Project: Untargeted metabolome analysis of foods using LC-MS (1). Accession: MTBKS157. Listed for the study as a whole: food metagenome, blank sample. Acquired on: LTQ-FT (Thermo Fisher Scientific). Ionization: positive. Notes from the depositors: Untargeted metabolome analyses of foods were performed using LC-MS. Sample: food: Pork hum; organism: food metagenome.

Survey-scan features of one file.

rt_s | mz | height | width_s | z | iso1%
2203 | 517.715 | 9.4e4 | 121 | - | -
2203 | 560.320 | 8.0e4 | 224 | - | -
2203 | 799.404 | 7.7e4 | 32 | - | -
2203 | 846.077 | 5.5e4 | 27 | - | -
2203 | 741.384 | 5.4e4 | 32 | - | -
2208 | 592.812 | 1.8e5 | 23 | - | -
2208 | 688.379 | 1.6e5 | 27 | - | -
2208 | 320.124 | 1.4e5 | 22 | - | -
2208 | 610.563 | 7.2e4 | 128 | - | -
2212 | 657.363 | 1.3e5 | 18 | - | -
2212 | 556.299 | 8.0e4 | 56 | - | -
2217 | 927.992 | 1.9e5 | 14 | - | -
2226 | 773.205 | 2.1e5 | 34 | - | -
2226 | 773.603 | 1.8e5 | 29 | - | -
2226 | 966.510 | 1.3e5 | 24 | - | -
2226 | 773.809 | 1.0e5 | 38 | - | -
2231 | 793.416 | 1.5e5 | 20 | - | -
2231 | 793.819 | 1.3e5 | 15 | - | -
2231 | 793.616 | 1.1e5 | 20 | - | -
2231 | 716.359 | 9.5e4 | 24 | - | -
2231 | 959.954 | 7.2e4 | 24 | - | -
2241 | 748.640 | 8.3e4 | 56 | - | -
2246 | 685.344 | 1.5e5 | 19 | - | -
2246 | 941.496 | 1.4e5 | 19 | - | -
2246 | 687.406 | 1.1e5 | 23 | - | -
2246 | 690.526 | 5.2e4 | 42 | - | -
2250 | 763.671 | 2.2e5 | 32 | - | -
2250 | 763.562 | 2.0e5 | 37 | - | -
2250 | 750.071 | 1.9e5 | 18 | - | -
2250 | 687.508 | 5.8e4 | 32 | - | -
2255 | 687.209 | 9.9e4 | 13 | - | -
2255 | 561.192 | 6.7e4 | 61 | - | -
2255 | 847.056 | 4.3e4 | 37 | - | -
2259 | 519.209 | 1.0e5 | 136 | - | -
2259 | 677.020 | 9.1e4 | 259 | - | -
2259 | 1125.859 | 6.0e4 | 37 | - | -
2259 | 483.719 | 5.5e4 | 27 | - | -
2259 | 613.688 | 5.0e4 | 52 | - | -
2263 | 503.689 | 2.3e5 | 22 | - | -
2263 | 385.245 | 2.2e5 | 18 | - | -
2263 | 703.374 | 1.1e5 | 41 | - | -
2263 | 839.164 | 7.1e4 | 66 | - | -
2263 | 846.074 | 6.8e4 | 56 | - | -
2268 | 704.375 | 2.1e5 | 14 | - | -
2268 | 644.014 | 2.1e5 | 14 | - | -
2268 | 962.458 | 5.5e4 | 28 | - | -
2273 | 549.692 | 2.0e5 | 14 | - | -
2273 | 507.210 | 1.6e5 | 23 | - | -
2273 | 962.238 | 1.1e5 | 130 | - | -
2273 | 967.413 | 1.0e5 | 42 | - | -
2273 | 1000.850 | 1.0e5 | 19 | - | -
2277 | 750.418 | 2.3e5 | 23 | - | -
2277 | 563.827 | 6.6e4 | 163 | - | -
2282 | 682.348 | 1.7e5 | 29 | - | -
2282 | 414.229 | 1.4e5 | 19 | - | -
2287 | 959.675 | 8.0e4 | 29 | - | -
2292 | 613.805 | 5.1e4 | 33 | - | -
2296 | 377.145 | 1.2e5 | 19 | - | -
2301 | 611.340 | 2.4e5 | 33 | - | -
2301 | 750.334 | 1.5e5 | 24 | - | -
2301 | 738.640 | 8.9e4 | 19 | - | -
2311 | 998.455 | 8.1e4 | 29 | - | -
2316 | 814.895 | 1.8e5 | 34 | - | -
2316 | 779.922 | 1.7e5 | 14 | - | -
2316 | 780.087 | 1.6e5 | 29 | - | -
2316 | 1124.109 | 8.6e4 | 37 | - | -
2316 | 516.973 | 6.6e4 | 57 | - | -
2320 | 655.665 | 1.8e5 | 14 | - | -
2320 | 809.412 | 1.3e5 | 33 | - | -
2320 | 746.396 | 5.5e4 | 37 | - | -
2325 | 579.355 | 1.1e5 | 47 | - | -
2325 | 932.509 | 7.9e4 | 32 | - | -
2330 | 643.371 | 1.8e5 | 24 | - | -
2330 | 964.823 | 1.6e5 | 314 | - | -
2330 | 518.459 | 5.6e4 | 42 | - | -
2334 | 1046.499 | 2.4e5 | 14 | - | -
2334 | 785.402 | 2.4e5 | 18 | - | -
2334 | 600.570 | 1.5e5 | 18 | - | -
2334 | 595.658 | 1.4e5 | 14 | 3 | 132
2334 | 750.202 | 1.3e5 | 257 | - | -
2334 | 562.950 | 1.1e5 | 168 | - | -
2334 | 846.420 | 9.3e4 | 37 | - | -
2334 | 516.969 | 6.1e4 | 43 | - | -
2339 | 916.142 | 2.3e5 | 18 | - | -
2339 | 840.428 | 1.8e5 | 14 | - | -
2339 | 614.737 | 1.2e5 | 400 | - | -
2339 | 517.716 | 9.5e4 | 51 | - | -
2344 | 743.377 | 2.3e5 | 18 | - | -
2348 | 618.086 | 1.8e5 | 18 | - | -
2348 | 611.727 | 1.0e5 | 18 | - | -
2348 | 562.071 | 9.8e4 | 170 | - | -
2348 | 690.536 | 7.5e4 | 56 | - | -
2353 | 602.315 | 1.5e5 | 23 | - | -
2353 | 612.644 | 9.3e4 | 151 | - | -
2353 | 518.835 | 4.2e4 | 56 | - | -
2357 | 671.602 | 2.4e5 | 18 | 2 | 125
2357 | 537.884 | 1.5e5 | 14 | - | -
2357 | 675.750 | 8.3e4 | 104 | - | -
2362 | 699.620 | 1.9e5 | 14 | - | -
2362 | 714.375 | 1.1e5 | 37 | - | -
2362 | 895.138 | 9.7e4 | 23 | - | -
2367 | 757.416 | 1.5e5 | 42 | - | -
2367 | 735.893 | 1.3e5 | 19 | - | -
2367 | 996.538 | 1.2e5 | 23 | - | -
2371 | 837.482 | 1.4e5 | 19 | - | -
2371 | 657.354 | 9.2e4 | 19 | - | -
2376 | 938.910 | 2.3e5 | 28 | - | -
2376 | 1044.013 | 1.4e5 | 28 | - | -
2376 | 922.477 | 1.4e5 | 19 | - | -
2376 | 613.690 | 5.5e4 | 51 | - | -
2381 | 639.152 | 1.3e5 | 42 | - | -
2381 | 787.429 | 1.1e5 | 19 | - | -
2381 | 787.598 | 9.0e4 | 28 | - | -
2381 | 324.208 | 3.1e4 | 42 | - | -
2385 | 638.752 | 2.0e5 | 42 | - | -
2385 | 607.319 | 2.0e5 | 19 | - | -
2385 | 638.952 | 1.9e5 | 42 | - | -
2385 | 763.405 | 1.7e5 | 32 | - | -
2385 | 916.689 | 1.4e5 | 18 | - | -
2385 | 814.930 | 9.2e4 | 52 | - | -
2385 | 639.354 | 7.9e4 | 61 | - | -
2385 | 679.367 | 4.0e4 | 33 | - | -
2390 | 813.428 | 2.2e5 | 18 | 1 | 58
2390 | 916.490 | 2.0e5 | 23 | - | -
2394 | 746.369 | 2.4e5 | 14 | - | -
2394 | 579.172 | 1.5e5 | 23 | - | -
2394 | 962.235 | 8.5e4 | 33 | - | -
2399 | 597.313 | 2.1e5 | 19 | - | -
2399 | 967.422 | 9.6e4 | 38 | - | -
2399 | 796.411 | 9.4e4 | 33 | - | -
2399 | 945.499 | 8.7e4 | 47 | - | -
2399 | 932.475 | 8.4e4 | 57 | - | -
2404 | 563.303 | 1.7e5 | 19 | 3 | 71
2404 | 931.960 | 6.8e4 | 24 | - | -
2409 | 852.430 | 1.2e5 | 34 | - | -
2409 | 962.245 | 1.1e5 | 34 | - | -
2409 | 772.400 | 8.0e4 | 38 | - | -
2409 | 638.547 | 7.9e4 | 24 | - | -
2409 | 846.062 | 6.5e4 | 118 | - | -
2409 | 673.214 | 6.3e4 | 38 | - | -
2413 | 827.934 | 1.1e5 | 29 | - | -
2413 | 966.105 | 5.6e4 | 34 | - | -
2413 | 941.478 | 4.6e4 | 29 | - | -
2423 | 789.415 | 9.5e4 | 24 | - | -
2423 | 768.404 | 6.8e4 | 38 | - | -
2428 | 778.386 | 5.6e4 | 34 | - | -
2433 | 560.326 | 2.1e5 | 19 | - | -
2433 | 777.039 | 1.7e5 | 19 | - | -
2433 | 1003.974 | 1.6e5 | 15 | - | -
2433 | 575.319 | 1.1e5 | 19 | - | -
2433 | 284.160 | 1.1e5 | 19 | - | -
2438 | 243.134 | 2.1e5 | 24 | - | -
2438 | 837.415 | 1.7e5 | 15 | - | -
2438 | 843.089 | 1.1e5 | 99 | - | -
2438 | 563.830 | 8.1e4 | 58 | - | -
2443 | 672.370 | 1.6e5 | 52 | - | -
2443 | 959.685 | 1.2e5 | 43 | - | -
2443 | 901.434 | 6.1e4 | 53 | - | -
2447 | 894.471 | 8.3e4 | 33 | - | -
2447 | 614.319 | 7.8e4 | 24 | - | -
2452 | 609.945 | 2.4e5 | 19 | - | -
2452 | 610.145 | 1.5e5 | 19 | - | -
2452 | 519.210 | 8.5e4 | 203 | - | -
2457 | 714.168 | 1.9e5 | 15 | - | -
2457 | 847.068 | 1.1e5 | 43 | - | -
2457 | 846.056 | 1.1e5 | 33 | - | -
2457 | 942.487 | 8.2e4 | 28 | - | -
2457 | 613.335 | 5.5e4 | 28 | - | -
2462 | 672.871 | 1.2e5 | 43 | - | -
2462 | 807.429 | 9.4e4 | 57 | 2 | 53
2467 | 1017.973 | 1.1e5 | 14 | - | -
2467 | 1120.603 | 1.1e5 | 52 | - | -
2471 | 784.384 | 1.7e5 | 24 | 2 | 100
2471 | 1058.590 | 1.5e5 | 29 | - | -
2471 | 881.473 | 1.3e5 | 14 | - | -
2471 | 614.738 | 1.1e5 | 208 | - | -
2471 | 967.419 | 1.0e5 | 43 | - | -
2471 | 516.972 | 8.3e4 | 142 | - | -
2471 | 710.388 | 6.7e4 | 37 | - | -
2476 | 1218.569 | 1.8e5 | 19 | - | -
2476 | 704.378 | 1.1e5 | 33 | - | -
2476 | 748.638 | 7.4e4 | 148 | - | -
2476 | 610.564 | 6.2e4 | 42 | - | -
2476 | 710.195 | 6.1e4 | 47 | - | -
2476 | 518.091 | 4.0e4 | 28 | - | -
2481 | 1024.165 | 2.2e5 | 19 | - | -
2481 | 729.034 | 1.7e5 | 19 | - | -
2481 | 961.468 | 6.8e4 | 19 | - | -
2486 | 1104.193 | 2.3e5 | 18 | 1 | 34
2486 | 1104.523 | 2.1e5 | 23 | - | -
2486 | 749.607 | 1.2e5 | 51 | - | -
2486 | 999.513 | 7.6e4 | 42 | - | -
2486 | 1122.331 | 5.7e4 | 56 | - | -
2486 | 895.442 | 5.3e4 | 37 | - | -
2490 | 725.867 | 2.0e5 | 18 | - | -
2490 | 736.816 | 1.8e5 | 18 | - | -
2490 | 736.019 | 1.8e5 | 18 | - | -
2490 | 920.269 | 1.3e5 | 28 | - | -
2490 | 749.343 | 1.3e5 | 28 | 2 | 89
2490 | 1036.501 | 1.0e5 | 18 | - | -
